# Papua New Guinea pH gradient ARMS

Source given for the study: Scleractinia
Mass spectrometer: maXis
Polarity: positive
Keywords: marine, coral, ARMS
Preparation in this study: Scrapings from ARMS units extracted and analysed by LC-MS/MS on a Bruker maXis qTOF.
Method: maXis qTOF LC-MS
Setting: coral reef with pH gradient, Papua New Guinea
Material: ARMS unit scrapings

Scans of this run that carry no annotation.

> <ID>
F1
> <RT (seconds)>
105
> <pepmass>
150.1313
mz         rel. int.
=====================
94.0667    16
108.0755   16
116.9309   30
118.0658   21
122.0915   13
130.0341   9
132.1006   5
134.0935   100
134.9430   17
135.1016   56
136.1034   22

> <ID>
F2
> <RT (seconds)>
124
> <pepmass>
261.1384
mz         rel. int.
=====================
97.0451    19
108.0384   5
123.0677   14
128.9812   12
143.0489   19
148.0597   19
150.0751   100
150.1545   8
161.0412   15
169.0252   20
196.9329   16
198.9181   11
200.9047   12
201.9243   11
202.9154   12
204.9503   17
215.0875   11
218.9359   12
220.9162   18
221.9243   12
225.0303   12
252.8412   11

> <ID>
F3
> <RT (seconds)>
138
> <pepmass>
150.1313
mz         rel. int.
=====================
106.0658   15
110.0062   9
116.0570   13
116.9334   9
119.0714   14
120.0802   26
121.0208   5
121.0821   17
122.0916   13
134.0291   6
134.0945   42
134.1421   10
134.9385   12
135.1034   100
136.1063   49
138.0869   15
144.9642   15

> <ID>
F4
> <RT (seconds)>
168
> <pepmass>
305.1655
mz         rel. int.
=====================
96.0460    80
116.9852   88
128.9881   92
152.0654   66
154.0326   91
160.0579   97
173.1304   77
175.1184   63
178.0327   89
189.0401   63
191.0787   75
192.0924   68
210.9225   77
215.0761   83
219.0049   82
225.0604   86
226.9034   80
232.8872   92
240.9558   72
245.8866   100
247.0427   82
255.0583   88
258.0772   75
260.9467   100
262.1086   86
269.9150   83
300.8864   62
302.9509   62

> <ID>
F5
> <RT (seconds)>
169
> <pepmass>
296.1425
mz         rel. int.
=====================
97.0707    10
120.0792   10
121.0867   12
125.0184   13
132.0575   12
136.0739   10
147.1097   9
150.0753   100
159.0323   10
159.0825   12
161.0414   9
162.0051   10
163.0275   9
167.0132   11
171.0105   16
176.0863   9
179.0778   12
182.0382   12
183.0842   13
184.9200   11
187.1459   11
196.0878   10
199.0699   12
200.9228   11
202.0150   14
214.9156   11
246.1114   13
255.0043   11

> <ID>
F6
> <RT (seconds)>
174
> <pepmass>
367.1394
mz         rel. int.
=====================
100.9917   17
120.0779   17
145.0191   19
150.0740   17
160.9149   18
171.0025   19
180.0670   19
188.1025   20
189.0374   29
190.0402   50
200.0987   17
207.0515   27
208.0504   17
215.0659   22
218.9487   20
230.9865   21
233.0684   64
238.0952   24
259.0830   28
264.9092   17
266.0896   21
266.1448   17
277.0964   100
283.8926   18
295.0971   19
321.1239   45
322.1180   17
347.1679   22

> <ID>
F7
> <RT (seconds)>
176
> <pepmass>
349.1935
mz         rel. int.
=====================
110.0667   62
117.0711   72
119.0888   79
121.0711   73
136.0759   76
138.0213   71
144.0646   78
145.1127   88
151.1486   71
159.0376   100
159.0897   71
162.9205   66
163.0272   62
172.1155   73
175.1154   73
186.0879   71
201.0653   78
204.0763   75
206.0171   75
217.0913   71
218.8896   69
223.8673   75
254.0069   81
266.0797   85
286.1166   97
289.0021   88
295.0832   72
334.1643   66

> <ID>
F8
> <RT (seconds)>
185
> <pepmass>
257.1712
mz         rel. int.
=====================
98.0063    13
110.0711   12
118.0596   13
121.9643   12
124.0390   14
130.0776   12
131.0645   13
132.0644   13
155.0705   14
156.0799   20
157.0807   12
163.0581   14
166.0756   11
167.0739   34
167.9791   13
168.0797   100
169.9322   11
170.9689   14
181.0923   12
192.0775   23
193.0287   12
193.0870   50
201.0799   11
206.0861   14
207.1016   12
208.1126   11
208.1455   13
222.0432   14

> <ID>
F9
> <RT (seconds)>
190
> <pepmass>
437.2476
mz         rel. int.
=====================
103.0543   75
141.0827   67
159.0901   84
163.0607   49
164.0406   56
166.9336   56
195.9291   68
207.1103   63
208.0652   54
211.1396   70
214.0152   56
216.9776   73
218.0754   72
242.1066   53
262.0573   100
276.9379   51
277.0969   73
295.0841   58
307.0490   76
340.1034   51
348.1109   91
352.0842   73
353.9914   84
362.1446   63
374.1770   70
391.0362   52
396.1454   58
417.1414   57

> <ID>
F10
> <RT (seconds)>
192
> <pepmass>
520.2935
mz         rel. int.
=====================
159.9948   20
171.1089   16
187.1016   16
187.1375   21
199.0696   17
203.1024   100
209.0477   23
228.0978   18
230.0769   23
258.1408   19
264.0386   21
271.1023   21
279.0776   17
295.1182   17
341.2340   17
342.1795   18
350.1654   16
355.2086   18
363.8654   18
373.0836   19
388.1088   20
398.1752   23
406.1334   19
416.0071   23
416.2548   19
417.2461   17
504.2590   17
515.2407   26

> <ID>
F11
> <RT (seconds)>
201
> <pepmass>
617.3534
mz         rel. int.
=====================
105.0713   20
148.0728   100
159.0698   11
198.1302   13
215.1372   18
228.1761   17
281.9712   14
288.9247   15
296.1923   18
317.1106   14
321.1958   11
347.9507   13
365.1499   16
381.2469   15
402.9274   15
403.2310   24
435.8655   12
461.2974   16
471.1855   13
474.2448   13
476.1711   14
494.2849   12
540.1049   12
551.2345   11
568.1085   13
573.0049   12
599.2386   15
603.1229   12

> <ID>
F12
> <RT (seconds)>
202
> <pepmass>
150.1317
mz         rel. int.
=====================
91.0559    10
93.0639    4
98.9739    7
106.0658   10
107.0684   12
107.0869   6
108.0757   8
118.0682   10
120.0786   18
121.0837   14
134.0954   47
134.9455   8
135.0426   3
135.0773   3
135.1020   100
136.1053   22

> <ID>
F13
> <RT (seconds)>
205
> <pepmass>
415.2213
mz         rel. int.
=====================
120.0859   21
123.0879   25
143.0897   18
146.9409   15
151.0830   14
166.9105   16
182.9660   17
197.9289   15
219.0968   100
220.1012   50
221.0983   15
225.0846   15
232.9299   27
233.0697   20
237.1161   19
243.1545   15
246.0398   15
261.1270   15
264.1006   18
267.0683   16
269.1148   15
272.1728   17
275.0995   15
279.9800   15
297.0978   17
317.9410   17
327.1770   15
371.2301   17

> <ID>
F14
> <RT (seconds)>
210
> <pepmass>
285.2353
mz         rel. int.
=====================
96.9944    25
97.0610    24
110.0964   41
112.0364   20
114.0996   23
124.1123   22
128.9858   20
131.0829   26
140.1412   26
141.1473   20
152.1391   100
153.1277   44
154.0205   25
169.0515   22
169.1654   24
170.1527   37
171.1569   21
172.1579   31
176.9803   24
195.1472   20
208.1729   26
208.9447   25
212.1725   51
222.0375   23
225.2039   26
226.1775   39
228.1706   22
238.0916   21

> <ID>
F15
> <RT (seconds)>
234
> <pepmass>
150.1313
mz         rel. int.
=====================
91.0552    5
93.0658    6
94.0765    5
105.0639   6
106.0638   5
108.0819   6
119.0694   20
120.0823   25
121.0800   3
122.0807   4
126.1535   9
128.0562   4
129.0694   5
133.0794   8
134.0154   7
134.0954   55
134.9663   4
135.0704   4
135.1025   100
135.9879   6
136.1080   14
136.1620   3
150.1277   30

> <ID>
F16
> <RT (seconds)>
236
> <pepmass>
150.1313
mz         rel. int.
=====================
90.9754    4
93.0697    3
103.0582   2
104.9028   3
106.0651   5
107.0643   5
107.0787   3
115.0495   3
116.9507   2
118.0639   4
120.0784   18
132.0786   4
133.0771   3
134.0944   31
135.1035   100
135.1305   3
136.1063   6
137.0688   2
137.1095   4
148.1092   8

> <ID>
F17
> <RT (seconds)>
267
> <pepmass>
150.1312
mz         rel. int.
=====================
91.0535    6
92.0608    6
102.0407   5
106.0682   4
107.0749   13
108.0822   6
108.9023   7
119.0740   4
120.0817   48
121.0803   3
125.0142   6
126.9979   6
132.0920   5
133.0682   6
133.8799   5
134.0958   59
134.8395   4
135.0175   4
135.0684   6
135.1035   100
135.8420   3
136.1086   29
137.0299   4
148.1130   8

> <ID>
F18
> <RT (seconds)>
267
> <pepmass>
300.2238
mz         rel. int.
=====================
100.0759   15
101.0800   9
105.0683   7
128.0690   99
129.0726   13
129.0968   9
139.0314   7
142.0869   100
143.0864   14
144.1894   3
144.9144   11
154.9952   8
155.0348   5
158.9247   8
163.0736   8
172.9945   6
185.0069   6
186.1076   7
187.1081   9
189.0925   7
210.8911   8
226.8888   4
249.9986   4
254.2119   9
255.2108   7

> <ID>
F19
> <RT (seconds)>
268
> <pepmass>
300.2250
mz         rel. int.
=====================
100.0759   42
101.0802   8
112.9905   10
128.0697   100
129.0628   4
129.9937   4
130.0777   8
131.0009   7
132.0896   6
142.0864   58
143.0953   11
145.0149   9
151.0072   6
157.0484   6
181.1024   7
188.0894   10
192.8798   9
200.9136   9
206.0663   7
210.9546   10
212.0631   8
214.0792   7
229.0311   4
234.9298   9
236.9536   5
256.2519   7
264.8418   7
280.0866   10

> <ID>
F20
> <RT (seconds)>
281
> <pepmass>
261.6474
mz         rel. int.
=====================
95.0831    89
107.0896   54
113.0561   49
115.0689   48
149.0109   44
161.0957   53
175.1160   42
180.0649   49
181.0517   57
190.0817   54
195.1056   44
198.0354   44
199.0674   57
201.0943   49
211.1050   50
213.0788   52
213.1282   54
214.0008   54
222.1325   100
231.1383   54
235.1252   61
246.8804   48
253.1331   53
258.0553   51

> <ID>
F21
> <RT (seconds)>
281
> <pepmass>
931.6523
mz         rel. int.
=====================
107.9684   14
155.0720   10
273.1030   10
337.2382   16
412.2888   26
413.2794   10
428.2259   14
430.2962   46
430.3537   19
431.3018   16
433.1575   11
434.0485   12
448.3091   39
449.3119   22
462.2650   12
466.3167   100
467.3179   13
481.1883   13
509.2604   10
545.8706   10
622.2225   10
745.6581   14
745.7886   10
752.2484   13
812.3268   12
833.2084   15
835.1168   12
912.5666   14

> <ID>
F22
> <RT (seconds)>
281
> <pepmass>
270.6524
mz         rel. int.
=====================
113.0582   48
142.9344   100
160.0506   48
161.0795   46
173.0000   42
180.0649   46
181.0731   45
184.0877   49
191.0322   48
191.9218   49
195.0250   51
198.8793   46
204.1027   49
222.1355   58
224.9742   54
226.1160   46
231.1384   47
244.1322   80
260.0702   53

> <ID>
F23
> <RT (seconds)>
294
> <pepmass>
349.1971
mz         rel. int.
=====================
102.0526   22
105.0721   17
107.0850   19
134.0869   19
135.1144   13
136.0808   16
137.0483   15
145.1394   23
146.1169   16
150.0715   19
151.1073   16
152.0555   21
153.0954   20
158.9218   20
165.9014   17
166.0937   17
181.1180   100
182.1227   16
184.0844   22
198.9098   24
199.1007   24
236.0107   24
248.1011   15
277.1298   15
313.0482   15
329.1668   15
330.2112   19
347.1940   16

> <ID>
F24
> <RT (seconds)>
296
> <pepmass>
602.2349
mz         rel. int.
=====================
160.0603   47
170.0488   48
267.1849   52
305.1786   49
323.1676   49
387.9914   50
400.2073   59
460.8614   57
485.0366   60
491.7527   52
506.7337   55
507.2759   49
511.0797   49
514.0309   48
515.7490   69
516.2526   54
544.8003   46
570.2212   48
578.2141   53
581.0027   54
583.2884   47
587.2217   50
592.2031   61
592.7058   54
593.2194   100
593.7120   50
594.2110   48
600.2766   50

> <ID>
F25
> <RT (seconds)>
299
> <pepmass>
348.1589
mz         rel. int.
=====================
91.0532    10
101.0177   13
107.0828   7
118.0616   9
119.0863   8
129.0263   11
130.0848   100
131.0843   26
141.0682   7
143.0917   6
160.9881   11
163.0984   7
171.1118   6
182.1185   6
184.8927   8
188.0178   9
190.9299   6
191.0289   9
203.0968   10
229.0817   9
237.1154   9
241.1161   8
248.8474   10
260.1111   14
260.9077   7
260.9624   8
291.1615   7
314.0416   9

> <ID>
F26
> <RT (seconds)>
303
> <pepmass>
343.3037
mz         rel. int.
=====================
96.0868    11
105.0720   9
109.0980   8
119.1084   10
121.0997   10
123.1141   10
131.0040   11
144.0838   8
145.1009   15
147.0419   13
147.1192   10
153.0657   8
170.9479   12
175.1103   11
183.1702   11
184.1709   16
195.0633   9
209.1254   12
210.2119   9
210.9223   11
213.0782   9
234.1399   9
235.0879   9
240.2299   100
240.2671   12
241.2331   28
260.1465   8
278.8849   9

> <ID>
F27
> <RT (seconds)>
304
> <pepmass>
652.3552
mz         rel. int.
=====================
158.9618   67
194.0029   52
221.1481   45
223.0226   66
315.1536   56
320.2369   55
329.1122   64
363.8995   52
371.1871   59
392.8951   57
394.9610   60
397.2465   74
419.2120   49
429.2755   65
438.8536   55
452.8343   49
458.2971   66
502.9817   65
503.0442   75
518.1859   60
519.7274   54
520.7824   57
553.2499   45
613.1086   100
614.1846   67
614.3178   55
631.4838   54
650.8243   64

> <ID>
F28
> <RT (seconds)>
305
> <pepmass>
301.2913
mz         rel. int.
=====================
92.0585    8
95.0886    7
105.0699   6
107.0868   7
112.9880   8
114.9169   8
129.0646   6
133.9092   6
146.8488   5
156.8883   7
160.9400   7
169.0974   8
183.1706   23
208.9899   8
226.8998   6
228.0946   5
234.0939   6
240.2292   100
241.2326   25
241.2564   10
242.7560   6
243.0140   5
253.0529   6
253.1036   8
259.1552   8
262.9302   8
284.1169   10
295.1275   6

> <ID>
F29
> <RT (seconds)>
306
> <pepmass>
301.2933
mz         rel. int.
=====================
95.0836    14
97.1021    8
113.0644   14
119.0863   23
124.0124   11
130.0753   11
132.0186   10
132.9946   11
155.0668   17
164.0762   15
175.1474   13
181.9845   11
183.0681   10
183.1752   19
190.9577   10
191.0265   7
191.0815   9
197.0812   9
198.9192   11
204.0768   10
211.1394   12
216.9218   10
226.9034   13
227.0893   10
239.9652   10
240.2322   100
241.2366   29
249.0048   14

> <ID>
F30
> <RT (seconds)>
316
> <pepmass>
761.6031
mz         rel. int.
=====================
120.0661   19
135.1214   19
137.0949   20
141.1252   19
164.1603   24
196.1304   100
239.1754   22
289.2193   21
291.1896   19
301.2145   23
303.2593   26
315.2278   30
321.2822   50
333.2525   18
388.3027   19
463.3889   26
505.3956   19
539.2269   20
551.4499   23
599.4763   25
617.4865   25
618.4958   36
635.5037   37
653.5134   38
654.5173   19
671.5183   33
689.5359   30
745.4429   57

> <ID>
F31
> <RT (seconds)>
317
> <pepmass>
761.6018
mz         rel. int.
=====================
119.0803   19
123.1230   23
135.1214   20
137.0949   34
159.1126   19
181.1665   21
196.1318   100
197.1358   34
205.1984   19
215.1746   20
228.9254   20
273.1869   19
289.2114   26
326.8779   19
334.2522   20
335.2225   36
347.2830   19
350.0776   21
458.3913   19
596.4360   23
617.4949   33
618.5031   25
635.5040   33
636.5157   33
653.5139   19
671.5350   28
744.5431   23
745.4412   35

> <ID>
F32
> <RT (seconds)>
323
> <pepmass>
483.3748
mz         rel. int.
=====================
93.0717    11
95.0850    12
111.0232   10
112.0847   12
113.0391   12
121.0670   11
137.0938   12
160.0781   11
171.0731   13
197.1994   40
198.2021   10
206.9928   11
258.1925   11
281.1667   13
281.2594   100
282.2597   37
287.0573   10
295.1045   13
298.0864   15
356.1249   12
367.2871   12
369.1239   11
377.9050   15
393.1720   10
436.1818   10
451.3344   66
452.3347   32
481.2784   10

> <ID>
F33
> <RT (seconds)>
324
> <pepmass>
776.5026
mz         rel. int.
=====================
120.0793   9
196.1323   100
196.1772   7
212.1530   9
225.1264   8
229.1395   8
249.1401   7
335.1848   6
345.2206   9
391.2527   6
400.9410   9
433.1530   8
450.9611   6
457.9871   6
477.8540   7
478.1499   7
493.8036   11
553.7990   7
607.3395   6
633.4471   6
648.5075   8
654.3999   9
661.3678   9
711.3353   7
712.4078   7
759.4767   39
760.4526   11
761.4770   7

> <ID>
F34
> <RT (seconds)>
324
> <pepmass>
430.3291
mz         rel. int.
=====================
130.0856   9
140.1387   9
144.1010   16
148.1157   8
149.0206   10
149.1250   9
161.0592   8
189.0540   8
195.1722   11
199.1077   12
213.1618   9
215.1055   8
219.1701   9
225.0457   9
230.9026   11
236.1478   100
236.1944   9
237.1523   17
238.1468   10
261.1431   9
279.1747   12
291.1215   10
346.9571   8
349.2001   9
368.3125   15
371.2186   12
373.1921   9
413.3107   10

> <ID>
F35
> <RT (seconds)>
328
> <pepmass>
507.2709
mz         rel. int.
=====================
121.0604   62
152.0777   78
154.0809   71
163.0759   93
169.9789   84
198.0435   80
214.1519   61
214.9010   71
223.0883   70
227.0114   86
245.1476   75
253.1359   68
286.8651   100
303.0861   64
305.2068   61
345.2019   77
354.2458   65
362.0005   78
384.2180   72
408.1942   84
422.2376   71
441.1671   75
441.3427   74
467.1467   64
489.3201   65
492.2477   80
504.3260   86
505.3419   90

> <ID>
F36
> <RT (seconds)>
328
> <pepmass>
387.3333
mz         rel. int.
=====================
97.0722    12
112.0719   13
113.0732   13
115.0863   100
116.0356   13
116.0700   22
117.0704   12
121.1023   13
133.0973   22
140.1149   12
141.0668   14
143.0775   14
158.0832   25
173.1276   12
187.0804   14
192.9041   14
236.2307   13
262.1760   17
281.0895   12
284.9231   13
308.1794   14
324.3136   12
326.1081   12
333.2872   14
345.9229   12
352.2793   21
353.3058   14
370.2829   12

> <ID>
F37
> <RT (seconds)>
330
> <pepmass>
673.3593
mz         rel. int.
=====================
161.1273   57
171.1147   50
173.1357   67
177.0887   66
227.1104   46
259.2083   63
325.1030   58
326.2415   43
333.2562   57
345.9012   56
351.1809   44
351.2463   56
352.2575   53
355.2392   58
382.2042   43
408.8580   44
434.1392   54
452.1788   53
460.8620   49
467.2371   49
507.1511   67
566.1943   44
593.1213   48
609.7743   46
625.3881   47
626.4038   51
671.2766   44
671.3872   100

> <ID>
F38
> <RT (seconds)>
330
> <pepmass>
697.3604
mz         rel. int.
=====================
114.0549   89
119.0912   83
135.0567   83
217.1036   63
221.1160   74
232.1074   67
279.1748   91
288.9216   66
288.9554   74
313.1152   60
317.1357   64
362.8720   63
366.8904   69
391.2345   100
393.2549   70
393.8905   71
407.1696   74
423.2376   76
460.8663   69
499.0713   81
515.0836   83
515.8065   94
521.2402   70
619.7371   60
653.3511   79
659.1582   60
663.4368   77
695.4370   81

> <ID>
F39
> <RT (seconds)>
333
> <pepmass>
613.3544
mz         rel. int.
=====================
95.0478    64
123.0436   66
135.0424   86
167.1029   70
198.1289   81
234.1153   81
244.9040   62
249.1487   71
301.0549   85
303.1824   55
305.1921   55
324.8904   57
341.1751   63
342.1681   56
347.2452   62
363.2351   56
467.2789   81
473.2504   100
481.2363   71
495.2138   66
511.0116   55
511.2519   80
511.2842   79
537.2725   61
554.2610   55
565.3738   57
573.2947   75
579.1566   68

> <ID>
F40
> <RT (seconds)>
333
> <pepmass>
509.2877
mz         rel. int.
=====================
132.1075   62
135.0078   75
172.9310   78
177.1253   79
181.0510   82
199.0751   75
237.1121   77
242.8559   74
259.0912   78
269.1041   70
273.1085   58
279.2137   79
338.8043   61
342.2161   100
345.9299   70
348.2175   61
353.0884   60
373.2025   86
377.1654   64
378.7866   79
397.2025   68
402.8908   64
405.1350   64
453.3338   84
460.2287   74
475.2284   58
489.3057   61
507.2480   64

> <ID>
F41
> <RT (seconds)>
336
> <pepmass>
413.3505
mz         rel. int.
=====================
107.0805   9
109.0978   13
115.0848   100
116.0690   41
116.0858   15
117.0688   7
123.1183   7
133.0961   22
137.1271   7
140.0698   8
155.0762   8
159.0741   9
163.1439   10
203.1758   7
239.2373   10
251.1283   8
254.1546   10
255.0893   8
281.1456   9
288.1396   8
320.8527   9
331.1547   8
336.0511   8
345.1119   7
355.1929   8
378.2955   8
396.2943   8
398.1149   8

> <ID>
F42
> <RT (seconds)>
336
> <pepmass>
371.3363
mz         rel. int.
=====================
109.0991   19
131.0823   18
139.0096   22
142.9391   18
147.1189   23
151.0188   20
161.0611   18
172.1179   17
210.1941   17
211.2004   17
215.1133   17
227.0526   16
233.1051   16
235.0753   16
236.0772   15
241.0971   19
268.2614   100
269.2148   16
269.2602   16
275.1083   23
284.1100   17
298.1712   17
301.1651   15
304.2086   15
325.1516   18
351.1386   16
352.2471   16
356.1602   17

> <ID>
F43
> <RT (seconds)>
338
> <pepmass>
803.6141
mz         rel. int.
=====================
137.0963   26
187.1478   23
191.1805   25
273.1845   37
309.2037   24
321.2798   17
347.2830   16
351.2616   17
365.2985   23
370.2640   19
385.2368   17
430.2869   17
437.1943   100
438.1934   34
599.4738   25
617.4850   35
618.4966   18
635.5096   42
636.5071   34
636.5860   16
653.5215   38
654.5162   25
672.5254   24
689.5433   29
690.5190   22
713.5497   16
749.5643   22
767.5623   18

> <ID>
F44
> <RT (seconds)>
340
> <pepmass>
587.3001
mz         rel. int.
=====================
100.1099   9
140.9599   8
173.0789   79
174.0851   8
194.9276   9
249.1464   10
275.0402   9
275.1591   8
308.1137   9
309.2044   9
325.1068   8
347.0350   8
354.1526   8
355.1555   12
373.2076   8
413.8353   8
417.9875   12
437.1938   100
438.1912   29
440.2066   8
442.2635   8
454.8452   9
475.0652   9
561.1013   10
567.2277   8
569.2487   9
585.2633   9
585.3680   9

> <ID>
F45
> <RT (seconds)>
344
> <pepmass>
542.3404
mz         rel. int.
=====================
104.1073   10
125.8452   11
143.0798   11
159.0672   9
181.0217   9
184.0732   100
185.0782   19
194.9605   12
199.0893   8
251.1131   11
272.9312   9
277.2090   11
278.2186   11
279.2173   12
281.1228   12
286.1741   16
290.1409   9
303.2346   10
336.0846   9
344.0930   8
346.8732   12
354.1929   9
373.1606   10
395.9901   12
426.2830   10
489.4721   13
497.2581   10
512.2771   11

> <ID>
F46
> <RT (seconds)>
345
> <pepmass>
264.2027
mz         rel. int.
=====================
91.0554    11
93.0698    15
98.9741    9
102.0426   8
103.0523   11
105.0708   27
106.0755   9
107.0843   61
111.0421   14
117.0702   8
119.0840   13
121.0979   15
123.0790   17
128.1104   8
130.0773   9
131.0844   14
133.0612   8
142.0845   100
143.0832   10
145.1041   10
147.0833   8
148.1133   10
149.0619   8
151.0390   8
152.9848   8
158.0670   9
162.1142   10
170.1140   15

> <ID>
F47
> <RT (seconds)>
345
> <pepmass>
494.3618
mz         rel. int.
=====================
91.0572    14
125.0052   16
125.0519   14
130.0845   16
131.0487   13
147.1074   13
161.1249   14
184.0713   100
188.9199   14
193.0842   16
195.0332   14
214.9304   16
218.1577   14
219.2025   16
224.9801   14
229.0703   15
232.9269   13
236.1470   15
268.1134   16
270.0755   19
280.0899   14
286.1747   18
293.1523   15
323.1862   16
363.0807   15
387.2006   14
407.0854   14
458.2512   15

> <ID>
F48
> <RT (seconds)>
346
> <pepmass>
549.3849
mz         rel. int.
=====================
115.0368   5
123.1210   5
154.9728   6
224.1003   5
231.0038   5
232.0014   7
239.2353   7
240.9468   5
249.0056   8
253.1488   5
271.1756   7
279.1481   5
279.2279   6
286.1763   100
287.1749   19
293.1795   6
323.0431   9
325.2315   28
338.1975   7
341.0400   5
342.1509   5
346.9089   5
355.2244   7
363.1794   5
382.0485   5
421.1794   7
424.8387   5
518.8533   5

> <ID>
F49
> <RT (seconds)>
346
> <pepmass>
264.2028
mz         rel. int.
=====================
91.0540    25
93.0705    10
95.0837    6
99.0465    9
101.0460   6
103.0552   8
105.0698   21
107.0492   8
107.0840   28
108.0914   10
109.0664   13
111.0863   6
114.9132   6
117.0678   14
117.0833   6
119.0853   21
121.0995   7
130.9988   6
131.0827   9
133.0844   7
135.0770   9
142.0850   100
143.0869   10
144.0533   6
145.0655   6
145.1008   11
147.0848   7
262.1318   7

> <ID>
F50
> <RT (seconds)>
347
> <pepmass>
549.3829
mz         rel. int.
=====================
103.0383   8
175.1425   8
227.1319   9
230.9921   8
231.9108   10
243.9375   7
255.8033   10
275.1924   7
286.1778   100
287.1806   22
287.2216   8
320.1918   7
325.2412   13
326.2381   7
328.9041   7
331.8523   10
348.1523   10
353.2696   9
389.0440   8
393.1846   7
399.8584   8
409.1003   7
417.2802   8
446.8420   8
450.1169   7
488.1992   7
489.2860   7
547.3135   7

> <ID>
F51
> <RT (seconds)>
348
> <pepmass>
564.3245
mz         rel. int.
=====================
91.0611    6
104.1062   26
107.0852   6
130.0506   6
146.9806   16
159.0878   6
161.0998   7
165.0850   5
175.1503   5
189.1609   6
258.8969   5
267.2215   7
274.1994   6
323.2008   5
327.2133   6
357.0727   6
359.2044   8
374.9670   6
378.0836   5
380.1917   6
405.2048   6
414.0380   5
461.2125   6
505.2339   100
506.2336   25
507.2442   5
538.1885   5
547.3738   5
